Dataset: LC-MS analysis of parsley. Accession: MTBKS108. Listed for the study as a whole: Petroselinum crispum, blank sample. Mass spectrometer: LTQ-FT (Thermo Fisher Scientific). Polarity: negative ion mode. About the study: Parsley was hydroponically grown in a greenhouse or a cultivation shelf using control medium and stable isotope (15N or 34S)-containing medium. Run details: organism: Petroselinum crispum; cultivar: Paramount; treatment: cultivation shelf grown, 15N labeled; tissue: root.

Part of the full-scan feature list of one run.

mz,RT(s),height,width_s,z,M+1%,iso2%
565.1713,3436,1.9e4,20,1,38,-
583.2242,3436,1.2e4,23,-,-,-
773.2714,3439,3.6e4,80,-,-,-
651.2866,3454,2.1e4,15,1,34,-
774.2750,3454,1.3e4,39,1,20,-
799.2812,3461,2.2e4,14,-,-,-
567.2296,3463,3.2e4,14,1,29,-
855.1941,3463,1.2e4,17,1,47,17
925.4798,3481,5.1e4,15,1,55,16
745.3021,3483,2.2e4,15,1,41,-
740.2483,3486,1.9e4,42,-,-,-
583.2243,3491,2.3e4,30,1,28,6
773.2715,3494,1.8e4,49,1,40,-
1101.3610,3498,1.9e4,15,1,71,14
181.0712,3501,1.7e4,47,-,-,-
603.2506,3501,1.6e4,27,1,32,-
665.3020,3503,3.1e4,24,1,27,-
625.2347,3503,1.2e4,17,1,30,-
775.2870,3506,4.1e4,17,1,36,8
567.2294,3510,5.8e4,17,1,29,5
742.2596,3513,4.0e4,17,-,-,-
563.2654,3513,1.4e4,17,1,32,-
597.2398,3513,1.2e4,17,1,27,-
800.2775,3518,4.6e4,17,-,-,-
943.3514,3520,1.1e4,20,1,49,14
181.0714,3522,1.7e4,35,-,-,-
643.2603,3525,2.7e4,17,1,32,7
785.2794,3525,1.7e4,15,1,39,10
742.2481,3525,1.5e4,18,-,-,-
727.2919,3533,1.2e4,23,1,37,-
481.1383,3535,1.7e4,25,1,27,-
447.2516,3543,1.6e4,304,-,-,-
857.2505,3543,1.4e4,20,1,53,16
755.3854,3543,1.3e4,25,1,44,-
745.3030,3548,1.8e4,15,1,43,-
567.2294,3553,4.9e4,17,1,27,5
553.2140,3553,3.3e4,17,1,28,-
625.2346,3560,1.3e4,15,1,30,-
1101.3614,3560,1.2e4,15,1,56,-
785.2970,3563,1.3e4,15,1,33,-
599.2556,3565,3.7e4,15,1,32,6
1033.3059,3565,1.4e4,20,1,52,-
551.2348,3578,3.0e4,15,1,24,-
585.2265,3578,2.1e4,41,1,27,-
925.4795,3593,3.1e4,15,1,53,15
784.2828,3596,1.6e4,15,-,-,-
743.2559,3598,2.5e4,15,1,31,-
645.2759,3598,1.2e4,15,1,36,-
800.2775,3614,1.6e4,20,-,-,-
567.2294,3619,5.0e4,20,1,24,-
317.1886,3619,3.4e4,15,1,20,-
498.2110,3619,2.5e4,15,1,25,-
769.2895,3619,1.6e4,17,1,40,-
565.2137,3624,6.5e4,17,1,31,5
663.2866,3624,2.2e4,15,1,39,-
435.2284,3626,1.4e4,17,1,22,-
568.2480,3631,1.2e4,13,-,-,-
627.2501,3634,1.6e4,15,1,28,-
799.2588,3636,4.7e4,26,-,-,-
971.4860,3636,2.5e4,16,1,54,18
597.2398,3636,1.7e4,30,1,32,-
1032.3087,3639,2.5e4,18,-,-,-
516.1488,3641,2.4e4,18,-,-,-
800.2625,3644,1.9e4,26,-,-,-
773.2715,3644,1.4e4,26,1,33,-
785.2795,3646,4.5e4,18,1,39,9
181.0712,3646,1.7e4,48,-,-,-
789.3027,3649,2.8e4,18,1,40,-
800.2768,3662,1.4e4,15,-,-,-
565.2136,3667,1.3e4,23,-,-,-
597.2397,3675,2.4e4,28,1,32,8
799.2591,3683,2.5e4,23,1,40,-
683.2525,3688,1.2e4,15,1,30,-
727.2608,3690,2.0e4,18,1,41,14
793.4373,3690,1.5e4,17,1,45,12
975.2871,3690,1.4e4,17,1,43,-
743.2558,3690,1.2e4,22,1,50,-
715.3286,3693,1.6e4,15,1,31,-
697.2856,3695,2.2e4,20,1,35,-
728.2845,3695,1.2e4,20,-,-,-
638.2536,3698,3.0e4,15,-,-,-
452.2420,3700,1.2e4,17,1,20,-
485.1980,3702,1.4e4,22,1,23,-
785.2793,3705,7.0e4,15,1,35,8
784.2827,3705,1.4e4,17,-,-,-
565.2137,3705,1.2e4,20,1,41,-
671.2762,3707,1.9e4,17,1,34,6
329.2333,3715,5.8e4,17,1,19,-
181.0715,3719,2.1e4,126,-,-,-
800.2793,3722,6.5e4,14,-,-,-
1369.5228,3724,3.0e4,9,1,57,-
589.2121,3724,1.5e4,37,-,-,-
1189.3873,3726,4.3e4,25,1,64,-
310.0709,3726,3.7e4,9,1,19,-
1173.4230,3726,1.9e4,25,-,-,-
667.1553,3726,1.4e4,32,-,-,-
567.1898,3726,1.3e4,23,-,-,-
1252.4966,3728,1.5e4,12,2,99,-
527.2095,3728,1.4e4,23,-,-,-
964.8366,3731,5.6e4,17,-,-,-
750.2108,3731,4.7e4,17,-,-,-
612.6508,3731,4.6e4,19,-,-,-
1124.1286,3731,4.0e4,17,-,-,-
1127.6518,3731,3.6e4,17,-,-,-
560.3257,3731,3.6e4,19,-,-,-
1122.3755,3731,2.9e4,17,-,-,-
518.8403,3731,2.7e4,17,-,-,-
479.8537,3731,2.7e4,17,-,-,-
1419.5244,3731,2.7e4,10,1,67,-
839.1728,3731,2.6e4,17,-,-,-
846.0789,3731,2.6e4,17,-,-,-
614.1852,3731,2.5e4,12,-,-,-
1125.8878,3731,2.4e4,17,-,-,-
480.4942,3731,2.1e4,17,-,-,-
567.1980,3731,2.0e4,21,1,22,-
789.6567,3731,2.0e4,12,-,-,-
450.5073,3731,2.0e4,17,-,-,-
567.1942,3731,2.0e4,19,1,23,-
1135.5550,3731,2.0e4,15,1,57,-
613.6955,3731,2.0e4,17,-,-,-
1135.5358,3731,1.9e4,17,1,65,48
480.8154,3731,1.8e4,15,-,-,-
481.7810,3731,1.6e4,19,-,-,-
564.7223,3731,1.5e4,19,-,-,-
751.7781,3731,1.5e4,17,-,-,-
567.0809,3731,1.5e4,19,-,-,-
516.2351,3731,1.5e4,19,-,-,-
517.3484,3731,1.5e4,19,-,-,-
1129.4218,3731,1.3e4,17,-,-,-
559.8896,3731,1.3e4,17,-,-,-
448.5418,3731,1.2e4,23,-,-,-
451.0719,3731,1.2e4,19,-,-,-
745.5476,3731,1.2e4,19,-,-,-
502.5190,3731,1.2e4,21,-,-,-
567.1788,3731,1.2e4,21,1,50,-
843.1053,3733,6.5e4,17,-,-,-
519.2146,3733,5.2e4,19,1,28,-
517.7206,3733,5.2e4,19,-,-,-
562.9556,3733,5.2e4,19,-,-,-
614.7441,3733,5.0e4,19,-,-,-
308.0708,3733,5.0e4,23,1,12,85
962.2564,3733,4.6e4,17,-,-,-
516.9768,3733,4.5e4,19,-,-,-
562.0762,3733,4.4e4,19,-,-,-
967.4304,3733,4.2e4,17,-,-,-
1120.6276,3733,4.1e4,17,-,-,-
275.0801,3733,3.9e4,15,-,-,-
677.0266,3733,3.7e4,17,-,-,-
561.1995,3733,3.7e4,17,-,-,-
565.2366,3733,3.7e4,23,1,20,-
747.0956,3733,3.7e4,17,-,-,-
748.6498,3733,3.7e4,17,-,-,-
959.6901,3733,3.6e4,19,-,-,-
481.1369,3733,3.5e4,19,-,-,-
113.4478,3733,3.5e4,21,-,-,-
690.9515,3733,3.3e4,17,-,-,-
675.7552,3733,2.9e4,17,-,-,-
483.7240,3733,2.8e4,17,-,-,-
518.4666,3733,2.8e4,19,-,-,-
1418.5977,3733,2.7e4,12,-,-,-
227.1010,3733,2.7e4,15,-,-,-
610.5717,3733,2.7e4,19,-,-,-
483.0746,3733,2.6e4,19,-,-,-
552.7639,3733,2.6e4,17,-,-,-
563.8374,3733,2.6e4,19,-,-,-
673.2264,3733,2.6e4,19,-,-,-
847.0746,3733,2.6e4,17,-,-,-
482.1038,3733,2.4e4,17,-,-,-
1343.9044,3733,2.0e4,19,-,-,-
671.9694,3733,1.9e4,17,-,-,-
1105.5071,3733,1.9e4,21,-,-,-
502.5120,3733,1.9e4,19,-,-,-
559.4545,3733,1.9e4,17,-,-,-
966.1319,3733,1.9e4,15,-,-,-
482.4268,3733,1.8e4,19,-,-,-
1381.8640,3733,1.8e4,21,-,-,-
520.7173,3733,1.8e4,19,-,-,-
518.0932,3733,1.8e4,19,-,-,-
480.1739,3733,1.8e4,15,-,-,-
841.1350,3733,1.7e4,15,-,-,-
519.5896,3733,1.7e4,17,2,67,-
560.7623,3733,1.6e4,19,-,-,-
921.2616,3733,1.6e4,17,-,-,-
562.5154,3733,1.6e4,19,-,-,-
840.1529,3733,1.6e4,17,-,-,-
561.6375,3733,1.5e4,19,-,-,-
325.1579,3733,1.5e4,14,-,-,-
520.3407,3733,1.4e4,19,-,-,-
449.9440,3733,1.3e4,19,-,-,-
1147.5372,3733,1.2e4,15,-,-,-
425.2041,3733,1.1e4,17,-,-,-
614.1978,3736,3.1e4,21,-,-,-
690.9705,3736,3.0e4,15,-,-,-
615.7959,3736,2.2e4,19,-,-,-
674.4887,3736,2.1e4,17,-,-,-
845.0856,3736,2.0e4,19,-,-,-
1348.9398,3736,1.9e4,21,-,-,-
1420.0242,3736,1.9e4,12,2,96,-
448.2623,3736,1.2e4,21,-,-,-
749.4301,3736,1.2e4,23,-,-,-
